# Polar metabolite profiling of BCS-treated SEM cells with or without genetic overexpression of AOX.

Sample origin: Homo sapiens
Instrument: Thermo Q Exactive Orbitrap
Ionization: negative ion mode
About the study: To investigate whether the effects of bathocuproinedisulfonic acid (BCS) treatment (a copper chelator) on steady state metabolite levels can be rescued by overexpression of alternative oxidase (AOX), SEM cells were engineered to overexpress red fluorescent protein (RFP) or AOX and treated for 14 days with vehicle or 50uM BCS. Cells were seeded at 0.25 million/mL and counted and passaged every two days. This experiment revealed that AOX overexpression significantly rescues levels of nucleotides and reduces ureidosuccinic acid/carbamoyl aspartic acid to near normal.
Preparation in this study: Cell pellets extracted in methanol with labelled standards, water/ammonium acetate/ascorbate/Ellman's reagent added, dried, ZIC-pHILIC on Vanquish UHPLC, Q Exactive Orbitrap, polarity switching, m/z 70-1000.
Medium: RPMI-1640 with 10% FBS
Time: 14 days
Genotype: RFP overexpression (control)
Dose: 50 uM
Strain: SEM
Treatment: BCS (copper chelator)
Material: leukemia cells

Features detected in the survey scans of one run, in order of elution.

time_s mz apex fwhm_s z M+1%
356 367.991 6.6e4 7 - -
358 780.952 3.1e5 12 - -
358 172.024 2.5e5 9 - -
358 226.012 2.3e5 5 - -
358 209.003 1.5e5 6 - -
358 96.970 1.4e5 13 - -
358 402.060 9.4e4 4 - -
359 87.009 1.4e6 4 - -
359 71.014 9.5e5 12 - -
359 418.043 3.1e5 19 - -
359 129.056 2.1e5 9 - -
359 217.016 1.8e5 16 - -
359 369.008 1.6e5 25 - -
359 119.035 1.6e5 9 - -
359 487.021 9.8e4 4 - -
359 577.002 9.0e4 7 - -
361 392.036 1.4e6 31 - -
361 226.996 1.4e6 21 - -
361 101.024 1.3e6 33 - -
361 199.170 4.1e5 144 - -
361 311.169 3.3e5 39 - -
361 110.025 2.7e5 146 - -
361 349.030 2.5e5 13 - -
361 145.003 2.2e5 21 - -
361 509.033 1.8e5 27 - -
361 84.009 1.5e5 24 - -
361 222.982 1.4e5 4 - -
361 128.980 1.3e5 13 - -
361 400.033 1.1e5 19 - -
361 242.176 1.1e5 13 - -
361 241.020 1.1e5 6 - -
361 170.009 9.9e4 6 - -
361 244.007 7.4e4 4 - -
362 303.974 1.3e6 3 - -
362 426.937 9.6e5 3 1 17
362 261.980 8.0e5 3 - -
362 232.974 7.4e5 3 - -
362 394.987 7.2e5 6 - -
362 115.004 7.2e5 27 - -
362 139.989 6.7e5 6 - -
362 233.982 5.9e5 3 1 20
362 599.019 3.5e5 4 - -
362 86.033 2.8e5 24 - -
362 415.009 2.5e5 9 - -
362 381.079 2.4e5 15 - -
362 263.041 2.4e5 13 - -
362 308.989 2.4e5 6 - -
362 103.004 1.9e5 27 - -
362 346.042 1.9e5 10 - -
362 278.982 1.6e5 4 - -
362 98.025 1.5e5 47 - -
362 103.023 1.3e5 16 - -
362 281.051 1.1e5 20 - -
363 394.912 6.9e5 11 - -
363 373.022 5.4e5 28 - -
363 405.048 1.7e5 20 - -
363 306.949 9.3e4 12 - -
364 148.033 5.2e5 28 - -
364 219.015 4.3e5 28 - -
364 118.014 3.0e5 28 - -
364 205.035 2.9e5 27 - -
364 72.993 2.6e5 22 - -
364 100.004 2.4e5 18 - -
364 382.063 2.4e5 15 - -
364 422.003 2.4e5 25 - -
364 162.041 1.3e5 9 - -
364 235.026 1.3e5 12 - -
364 103.040 1.2e5 16 - -
364 558.024 9.2e4 37 - -
364 384.098 8.5e4 12 - -
364 503.196 8.1e4 13 - -
365 384.050 5.2e5 20 - -
365 390.049 6.1e5 36 - -
365 127.004 5.3e5 22 - -
365 100.012 5.1e5 21 - -
365 112.012 4.8e5 24 - -
365 113.991 4.3e5 22 - -
365 229.977 3.9e5 30 - -
365 131.023 3.7e5 24 - -
365 393.037 3.6e5 31 - -
365 161.009 3.1e5 15 - -
365 171.103 2.7e5 144 - -
365 146.018 2.7e5 22 - -
365 366.040 2.5e5 18 - -
365 123.009 2.4e5 63 - -
365 275.039 2.1e5 15 - -
365 583.061 1.6e5 17 - -
365 112.004 1.5e5 18 - -
365 141.019 1.5e5 6 - -
365 402.060 1.4e5 15 - -
365 80.779 1.0e5 40 - -
365 265.148 9.7e4 25 - -
365 565.052 8.4e4 6 - -
365 374.025 8.3e4 9 - -
365 312.172 7.1e4 9 - -
366 407.028 2.7e5 27 - -
366 372.026 1.7e5 31 - -
367 401.057 1.1e6 22 - -
367 208.986 8.3e5 22 - -
367 124.988 7.4e5 21 - -
367 189.004 6.5e5 31 - -
367 228.993 5.4e5 17 - -
367 129.024 3.6e5 24 - -
367 175.013 3.4e5 19 - -
367 172.025 3.0e5 16 - -
367 226.018 2.9e5 9 - -
367 233.155 2.6e5 153 - -
367 564.021 2.6e5 10 - -
367 218.031 2.3e5 18 - -
367 88.988 2.2e5 31 - -
367 287.005 2.0e5 16 - -
367 419.068 1.9e5 17 - -
367 200.020 1.7e5 7 - -
367 608.975 1.5e5 24 - -
367 156.030 1.5e5 6 - -
367 271.035 1.4e5 4 - -
367 128.981 1.4e5 7 - -
367 385.051 1.3e5 9 - -
367 196.040 1.3e5 28 - -
367 294.179 1.2e5 6 - -
367 277.943 1.2e5 14 - -
367 605.004 1.1e5 10 - -
367 362.811 8.6e4 5 - -
367 403.993 8.1e4 9 - -
368 321.046 3.6e5 21 - -
368 557.023 4.1e5 28 - -
368 193.024 3.7e5 31 - -
368 73.029 3.2e5 33 - -
368 210.983 3.1e5 22 - -
368 527.043 2.4e5 21 - -
368 395.174 1.9e5 12 - -
368 228.001 1.4e5 9 - -
368 185.969 1.2e5 12 - -
368 149.034 1.2e5 18 - -
368 269.249 1.2e5 4 - -
368 469.010 1.1e5 34 - -
368 435.958 1.0e5 15 - -
368 574.035 9.4e4 13 - -
368 129.030 9.2e4 7 - -
368 196.979 8.9e4 6 - -
370 101.061 3.0e5 141 - -
370 137.036 1.5e5 37 - -
370 166.044 1.5e5 18 - -
370 129.058 1.3e5 27 - -
370 133.014 1.2e5 34 - -
370 281.015 1.1e5 11 - -
370 131.071 9.9e4 9 - -
370 159.066 9.0e4 9 - -
370 191.090 8.2e4 16 - -
370 528.047 7.8e4 12 - -
370 251.017 6.2e4 4 - -
371 157.123 1.1e6 150 - -
371 234.034 9.9e5 19 - -
371 154.014 3.2e5 73 - -
371 573.031 3.1e5 23 - -
371 260.981 1.8e5 6 - -
371 223.028 1.8e5 15 - -
371 307.047 1.5e5 12 - -
371 214.009 1.4e5 15 - -
371 231.990 1.3e5 2 - -
371 139.005 1.3e5 6 - -
371 230.990 1.3e5 4 - -
371 487.020 1.2e5 15 - -
371 146.025 1.0e5 65 - -
371 216.030 9.0e4 12 - -
371 101.013 7.6e4 6 - -
371 561.988 7.2e4 8 - -
371 366.057 7.2e4 3 - -
371 321.985 7.1e4 3 - -
371 136.101 7.0e4 7 - -
372 389.052 1.6e5 28 - -
373 143.071 1.8e5 141 - -
373 197.977 1.5e5 16 - -
373 156.001 9.8e4 10 - -
373 185.082 9.4e4 9 - -
373 290.040 9.0e4 15 - -
373 351.959 7.5e4 22 - -
373 426.057 7.3e4 15 - -
373 198.060 6.6e4 24 - -
374 261.010 2.6e5 4 - -
374 241.217 1.3e5 12 - -
374 111.020 1.2e5 19 - -
374 235.027 8.5e4 7 - -
376 337.012 1.2e6 76 - -
376 780.952 3.2e5 43 - -
376 236.005 2.5e5 31 - -
376 200.020 1.3e5 15 - -
376 116.035 9.3e4 9 - -
376 367.990 9.1e4 13 - -
376 255.018 7.8e4 6 - -
376 262.988 7.1e4 4 - -
376 362.805 6.8e4 16 - -
377 129.014 1.4e5 9 - -
377 699.021 1.4e5 29 - -
377 119.035 1.3e5 34 - -
377 198.986 1.3e5 18 - -
377 269.212 9.1e4 7 - -
377 363.176 9.0e4 16 - -
377 80.891 6.7e4 7 - -
379 254.015 9.0e5 40 - -
